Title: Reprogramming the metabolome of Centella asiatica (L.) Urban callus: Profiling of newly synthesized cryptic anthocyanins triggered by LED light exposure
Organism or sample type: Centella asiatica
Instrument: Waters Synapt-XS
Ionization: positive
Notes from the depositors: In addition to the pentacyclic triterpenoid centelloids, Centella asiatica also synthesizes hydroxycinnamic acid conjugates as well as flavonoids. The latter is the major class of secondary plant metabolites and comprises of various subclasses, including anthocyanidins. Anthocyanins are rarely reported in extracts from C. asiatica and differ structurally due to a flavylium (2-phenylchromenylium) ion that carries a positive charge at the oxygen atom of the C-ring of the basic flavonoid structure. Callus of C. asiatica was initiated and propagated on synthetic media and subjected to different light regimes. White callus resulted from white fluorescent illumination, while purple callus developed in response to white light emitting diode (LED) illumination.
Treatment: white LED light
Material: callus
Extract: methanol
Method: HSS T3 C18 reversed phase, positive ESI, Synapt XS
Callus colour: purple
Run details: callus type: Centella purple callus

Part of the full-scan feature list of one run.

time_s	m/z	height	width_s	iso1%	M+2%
777	337.296	2.0e2	5	-	-
777	359.274	3.5e2	3	-	-
777	443.270	3.2e2	3	35	-
778	281.268	1.8e2	2	-	-
778	248.188	2.9e2	2	-	-
778	158.110	2.0e2	6	-	-
778	351.240	2.0e2	3	-	-
778	359.269	4.0e2	2	-	-
778	337.264	3.1e2	4	21	-
778	297.263	2.7e2	3	-	-
779	242.305	5.4e2	12	-	-
779	281.273	2.0e2	5	-	-
780	279.180	1.9e2	4	-	-
780	743.411	1.9e2	3	-	-
780	224.149	4.4e2	5	-	-
780	170.111	2.1e2	6	-	-
780	230.160	2.0e2	6	-	-
780	225.154	2.0e2	4	-	-
780	351.248	2.0e2	5	-	-
780	369.259	1.8e2	4	-	-
781	279.255	1.8e2	5	-	-
781	575.564	1.8e2	1	-	-
781	342.130	2.2e2	7	-	-
781	359.270	3.4e2	4	-	-
782	229.161	3.4e2	7	-	-
782	367.280	3.3e2	1	-	-
782	367.275	3.2e2	3	-	-
783	367.286	2.7e2	1	-	-
783	337.271	2.2e2	3	-	-
783	337.264	3.0e2	3	-	-
783	297.268	2.8e2	7	-	-
783	225.157	2.0e2	2	-	-
784	194.134	2.8e2	7	-	-
784	575.553	2.2e2	2	-	-
784	224.146	3.0e2	1	-	-
784	194.138	2.0e2	5	-	-
785	158.110	2.3e2	10	-	-
785	359.274	4.3e2	7	-	-
786	170.112	1.9e2	11	-	-
787	281.288	4.4e2	2	-	-
787	279.259	1.9e2	12	-	-
787	351.240	1.9e2	3	-	-
788	280.124	3.2e2	6	-	-
788	575.558	2.2e2	6	-	-
788	335.245	2.0e2	10	-	-
788	280.119	2.9e2	6	-	-
789	229.160	2.9e2	13	-	-
789	351.251	2.0e2	2	-	-
789	575.549	1.8e2	3	-	-
789	199.197	2.8e2	6	-	-
789	194.136	2.1e2	6	-	-
789	281.281	2.0e2	3	-	-
789	337.302	1.9e2	2	-	-
790	300.318	1.8e2	3	-	-
790	321.265	1.8e2	2	-	-
791	370.288	2.8e2	3	-	-
791	225.156	2.1e2	10	-	-
791	319.252	2.9e2	14	-	-
791	281.271	2.4e2	2	-	-
791	351.245	2.0e2	5	-	-
791	282.305	1.8e2	2	-	-
791	348.303	2.5e2	2	-	-
791	342.131	2.4e2	6	-	-
792	224.148	3.5e2	19	-	-
792	199.194	2.5e2	3	-	-
792	575.561	1.8e2	1	-	-
792	354.316	4.7e2	25	-	-
793	177.070	2.7e2	2	-	-
793	321.265	1.8e2	3	-	-
793	230.161	2.3e2	13	-	-
793	242.307	3.2e2	12	-	-
793	158.110	2.0e2	2	-	-
793	575.572	1.8e2	2	-	-
794	301.098	1.8e2	8	-	-
794	158.168	3.1e2	15	-	-
794	575.551	2.4e2	3	-	-
794	206.208	2.3e2	2	-	-
794	414.322	2.1e2	2	-	-
794	217.127	1.8e2	7	-	-
794	392.331	1.8e2	2	-	-
794	359.271	3.9e2	6	-	-
795	166.117	1.8e2	3	-	-
795	297.268	3.3e2	15	21	-
795	319.254	3.0e2	4	-	-
797	279.255	2.1e2	5	-	-
797	575.566	1.9e2	3	-	-
797	351.240	2.1e2	8	-	-
797	158.110	3.1e2	5	-	-
797	359.265	3.1e2	2	-	-
798	194.134	2.5e2	6	-	-
798	230.159	2.2e2	5	-	-
798	575.552	2.1e2	2	48	-
799	319.246	2.1e2	1	-	-
799	165.128	3.7e2	38	-	-
799	174.143	3.1e2	13	-	-
799	316.314	1.8e2	2	-	-
799	280.122	3.2e2	8	-	-
799	194.137	2.4e2	2	-	-
799	342.130	2.0e2	6	-	-
799	359.275	4.4e2	4	-	-
800	337.272	2.0e2	4	-	-
800	319.251	3.2e2	2	-	-
800	281.273	2.0e2	5	-	-
800	229.162	3.0e2	6	-	-
800	225.154	2.1e2	5	-	-
800	230.163	1.8e2	2	-	-
801	199.199	2.5e2	14	-	-
802	300.317	4.2e2	3	-	-
802	337.259	2.3e2	7	-	-
802	575.556	2.7e2	9	-	-
802	280.121	2.3e2	4	-	-
802	342.130	3.1e2	4	-	-
802	170.112	2.1e2	15	-	-
802	360.278	1.9e2	6	-	-
803	207.141	2.2e2	1	-	-
804	311.210	2.4e2	3	-	-
804	337.267	2.4e2	3	-	-
804	242.306	4.0e2	6	-	-
805	174.144	3.3e2	21	-	-
805	354.318	4.5e2	4	-	-
805	319.253	2.6e2	6	-	-
806	194.138	2.4e2	3	-	-
807	217.127	1.8e2	3	-	-
807	166.113	2.9e2	33	-	-
808	342.329	5.7e2	2	-	-
808	256.323	4.6e2	2	-	-
808	295.253	3.0e2	4	-	-
808	199.196	2.3e2	1	-	-
808	337.270	1.8e2	2	-	-
808	351.245	1.8e2	6	-	-
808	229.162	3.6e2	12	-	-
808	280.120	3.3e2	2	-	-
808	342.134	2.6e2	4	-	-
809	330.290	2.2e2	3	-	-
809	335.249	4.6e2	5	-	-
809	277.204	2.4e2	3	-	-
809	225.152	2.0e2	3	-	-
810	230.161	2.5e2	9	-	-
810	575.547	2.5e2	2	-	-
810	158.167	1.8e2	4	-	-
810	158.111	1.9e2	4	-	-
810	354.315	4.4e2	5	-	-
812	284.318	3.8e2	2	-	-
812	335.254	1.8e2	3	-	-
812	319.253	3.7e2	11	-	-
812	158.171	2.3e2	2	-	-
812	576.569	1.8e2	2	-	-
812	225.155	1.9e2	9	-	-
812	321.260	1.8e2	2	-	-
813	297.272	2.4e2	3	-	-
813	217.126	1.9e2	2	-	-
813	575.549	3.6e2	2	-	-
813	337.269	2.1e2	5	-	-
813	210.113	4.3e2	3	-	-
813	337.261	2.5e2	10	-	-
813	342.133	2.1e2	5	-	-
814	166.113	3.0e2	5	-	-
814	158.109	2.3e2	2	-	-
814	351.250	2.1e2	4	-	-
814	207.143	1.8e2	3	-	-
814	319.249	2.7e2	2	-	-
815	279.182	1.9e2	13	-	-
815	351.242	1.9e2	6	-	-
815	248.191	4.4e2	30	-	-
815	576.543	2.2e2	3	-	-
815	335.250	2.0e2	2	-	-
815	279.253	2.1e2	2	-	-
816	166.115	2.8e2	2	-	-
816	230.164	2.4e2	3	-	-
816	224.149	3.3e2	5	-	-
816	280.121	3.6e2	7	-	-
816	199.200	1.8e2	3	-	-
817	354.316	4.5e2	8	-	-
817	194.134	2.6e2	29	-	-
817	576.551	1.8e2	3	-	-
817	393.319	3.2e2	1	-	-
817	377.301	2.2e2	2	-	-
817	217.124	2.1e2	9	-	-
818	359.272	4.6e2	10	-	-
818	280.125	2.7e2	3	-	-
818	230.159	2.5e2	3	-	-
818	166.111	2.7e2	3	-	-
818	351.245	2.3e2	3	-	-
819	199.196	2.0e2	5	-	-
820	158.169	1.8e2	2	-	-
820	158.111	1.8e2	2	-	-
820	337.263	2.3e2	3	-	-
820	280.121	3.2e2	8	-	-
820	230.163	2.9e2	2	-	-
821	342.134	2.6e2	3	-	-
821	170.110	2.5e2	9	-	-
821	224.152	2.5e2	3	-	-
821	335.247	2.7e2	6	-	-
821	281.270	2.1e2	9	-	-
822	575.541	3.6e2	3	-	-
822	351.243	1.9e2	5	-	-
822	242.306	2.5e2	10	-	-
823	344.348	3.4e2	3	-	-
823	319.254	2.1e2	1	-	-
823	225.151	1.8e2	3	-	-
